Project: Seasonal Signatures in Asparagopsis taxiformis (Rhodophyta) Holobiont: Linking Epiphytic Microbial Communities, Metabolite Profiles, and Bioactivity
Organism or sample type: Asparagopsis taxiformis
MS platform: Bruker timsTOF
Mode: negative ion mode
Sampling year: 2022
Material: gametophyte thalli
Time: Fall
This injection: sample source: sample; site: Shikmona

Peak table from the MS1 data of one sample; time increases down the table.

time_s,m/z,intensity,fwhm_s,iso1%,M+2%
405,599.2501,2.7e3,5,-,-
405,751.1978,1.7e3,5,-,-
407,703.1969,2.5e3,6,-,-
410,671.3272,2.0e3,5,-,-
411,639.1807,2.3e3,8,-,-
411,349.1027,2.0e3,7,-,-
411,781.1733,1.9e3,11,-,-
411,687.1817,1.8e3,11,-,-
413,469.2575,2.0e3,8,-,-
413,100.9859,1.6e3,17,-,-
413,244.9063,1.3e3,6,-,-
414,271.1406,3.0e3,7,-,-
414,871.0729,2.7e3,12,-,-
414,140.9782,2.3e3,21,-,-
414,204.9136,2.0e3,18,-,-
414,713.1048,1.7e3,12,-,-
415,400.8683,2.9e3,17,-,-
415,312.9148,2.8e3,18,-,-
416,162.9603,2.0e3,18,-,-
416,222.9152,1.6e3,17,-,-
418,144.9653,1.3e3,19,-,-
419,503.2396,3.0e3,13,-,-
421,761.2072,3.0e3,15,-,-
421,274.1815,2.6e3,8,-,-
421,299.0441,2.0e3,22,-,-
427,711.3819,2.3e3,8,-,-
427,134.8948,2.2e3,37,-,-
427,653.2541,1.8e3,6,-,-
429,593.2388,2.7e3,21,-,-
429,651.3599,2.6e3,12,-,-
430,635.2249,2.5e3,22,-,-
430,615.2257,1.8e3,19,-,-
430,695.2013,1.4e3,17,-,-
432,527.2381,3.0e3,6,-,-
432,194.9059,2.4e3,19,-,-
432,683.2300,1.5e3,10,-,-
435,471.2511,2.3e3,5,-,-
435,383.2439,2.0e3,11,-,-
436,531.3177,2.3e3,9,-,-
436,365.2362,1.9e3,5,-,-
436,745.2054,1.8e3,10,-,-
436,162.9602,1.5e3,16,-,-
437,319.2311,1.9e3,12,-,-
437,312.9145,1.9e3,15,-,-
437,599.3120,1.8e3,7,-,-
437,353.2156,1.4e3,8,-,-
438,334.8964,2.9e3,16,-,-
438,140.9782,2.0e3,18,-,-
439,294.9039,2.9e3,16,-,-
439,737.3957,2.8e3,6,-,-
439,435.2756,2.5e3,6,-,-
439,100.9858,1.8e3,15,-,-
439,114.9341,1.6e3,19,-,-
440,497.2890,2.1e3,6,-,-
440,400.8686,1.8e3,7,-,-
440,204.9136,1.4e3,16,-,-
443,803.3025,2.8e3,17,-,-
444,441.3008,2.1e3,11,-,-
447,595.3159,2.1e3,7,-,-
448,719.3192,2.0e3,20,-,-
448,654.3062,1.9e3,5,-,-
451,795.3999,2.9e3,9,-,-
451,735.2999,2.8e3,11,-,-
451,817.3809,1.7e3,11,-,-
452,733.3089,3.0e3,11,-,-
454,449.2680,3.1e3,6,-,-
454,367.1634,1.1e3,6,-,-
455,144.9648,1.4e3,27,-,-
457,627.3513,2.2e3,5,-,-
458,549.3271,2.5e3,5,-,-
460,725.3956,2.8e3,5,-,-
460,715.3680,2.8e3,6,-,-
462,417.2109,2.2e3,7,-,-
467,140.9783,2.2e3,28,-,-
468,825.2607,1.9e3,4,-,-
468,400.8683,1.8e3,18,-,-
469,357.2534,1.7e3,4,-,-
470,334.8967,2.9e3,30,-,-
470,299.2595,2.7e3,6,-,-
470,204.9135,2.2e3,22,-,-
472,194.9061,2.2e3,33,-,-
472,312.9146,1.8e3,29,-,-
476,419.2803,1.9e3,8,-,-
477,246.8983,1.9e3,24,-,-
479,100.9859,1.5e3,29,-,-
482,841.4435,1.8e3,5,-,-
482,383.1749,1.5e3,23,-,-
484,421.1491,1.2e3,17,-,-
485,419.1515,2.3e3,59,-,-
486,253.0937,2.9e3,6,-,-
486,571.2589,2.4e3,10,-,-
486,595.3080,2.2e3,5,-,-
488,619.2362,2.6e3,5,-,-
488,573.2489,2.5e3,6,-,-
488,619.2692,2.4e3,5,-,-
488,553.2974,1.7e3,5,-,-
489,343.1713,1.8e3,7,-,-
492,334.8975,1.2e3,5,-,-
497,539.3216,1.9e3,8,-,-
498,443.1420,2.3e3,63,-,-
500,439.3221,2.9e3,5,-,-
501,527.3414,2.5e3,5,-,-
501,495.3489,1.5e3,15,-,-
501,430.2502,1.4e3,13,-,-
502,221.0676,1.4e3,15,-,-
503,134.9733,2.0e3,73,-,-
503,345.2835,1.9e3,36,-,-
507,489.2689,2.1e3,76,-,-
507,469.2380,2.0e3,82,-,-
507,511.3294,1.6e3,17,-,-
512,403.2892,1.5e3,5,-,-
513,487.1933,1.7e3,78,-,-
514,465.2243,2.3e3,58,-,-
514,184.8635,1.4e3,18,-,-
515,433.3328,2.6e3,9,-,-
515,270.2527,1.8e3,25,-,-
517,343.2677,2.6e3,54,-,-
517,489.1901,1.8e3,59,-,-
518,144.9649,1.7e3,47,-,-
520,236.1059,1.2e3,22,-,-
521,365.2188,2.1e3,38,-,-
525,398.3274,2.9e3,6,-,-
527,481.3318,2.6e3,9,-,-
527,521.2195,1.9e3,55,-,-
527,522.3819,1.6e3,9,-,-
527,523.2176,1.3e3,22,-,-
530,271.2282,2.7e3,58,-,-
530,425.1854,1.7e3,24,-,-
531,428.3384,3.0e3,9,-,-
533,174.8411,1.4e3,34,-,-
536,663.5050,2.8e3,7,-,-
536,295.2263,2.5e3,7,-,-
538,236.9163,2.9e3,44,-,-
538,496.2821,2.6e3,35,-,-
538,517.2912,1.8e3,43,-,-
538,305.2487,1.6e3,10,-,-
541,332.2931,1.4e3,16,-,-
541,405.0369,1.2e3,23,-,-
543,154.9476,2.0e3,90,-,-
543,456.2702,1.8e3,30,-,-
543,678.2781,1.5e3,28,-,-
544,447.2382,3.0e3,65,-,-
544,411.1696,2.5e3,160,-,-
544,172.9582,2.0e3,71,-,-
547,637.4314,2.4e3,11,-,-
547,468.2346,1.8e3,68,-,-
547,682.3316,1.6e3,31,-,-
547,677.2771,1.5e3,31,-,-
549,127.0014,1.4e3,40,-,-
551,423.4207,2.1e3,117,-,-
551,556.3002,1.3e3,28,-,-
553,297.2437,1.2e3,10,-,-
558,600.5471,1.9e3,13,-,-
558,411.2589,1.7e3,44,-,-
562,679.2762,1.3e3,29,-,-
567,307.2643,2.7e3,13,-,-
569,365.2647,1.8e3,27,-,-
569,196.9018,1.7e3,20,-,-
571,488.2568,2.2e3,9,-,-
571,305.2486,2.0e3,15,-,-
573,652.2855,2.7e3,9,-,-
573,612.2715,1.6e3,7,-,-
575,603.4301,1.8e3,11,-,-
575,365.2174,1.4e3,9,-,-
577,328.2861,2.8e3,11,-,-
577,555.2671,2.8e3,124,49,-
577,865.4067,2.0e3,11,-,-
577,717.4712,2.0e3,13,-,-
577,734.3086,1.8e3,7,-,-
577,221.1549,1.8e3,52,-,-
580,927.3446,2.2e3,8,-,-
582,446.2416,1.7e3,15,-,-
582,226.8323,1.3e3,15,-,-
584,669.6219,2.8e3,11,55,-
584,481.3023,2.6e3,120,-,-
584,511.2601,1.7e3,117,-,-
590,929.3595,2.1e3,8,-,-
590,560.2782,1.9e3,9,-,-
590,456.2705,1.8e3,8,-,-
590,563.2479,1.5e3,13,-,-
592,468.2496,2.2e3,9,-,-
592,705.5774,1.6e3,17,-,-
592,540.2718,1.1e3,8,-,-
594,999.6285,1.5e3,7,-,-
597,421.2813,1.6e3,75,-,-
599,435.2970,1.7e3,75,-,-
601,536.1573,2.2e3,8,-,-
603,352.2059,1.3e3,11,-,-
605,239.0604,2.2e3,11,-,-
607,807.5368,2.9e3,38,46,-
607,867.5580,1.6e3,30,-,-
609,466.3102,1.6e3,30,-,-
609,411.2576,1.1e3,19,-,-
610,734.3100,2.5e3,8,-,-
610,769.4882,1.5e3,37,-,-
610,626.4998,1.3e3,9,-,-
612,818.3077,2.7e3,40,-,-
612,271.2281,1.2e3,15,-,-
614,603.4673,2.8e3,11,-,-
614,626.2716,2.2e3,11,-,-
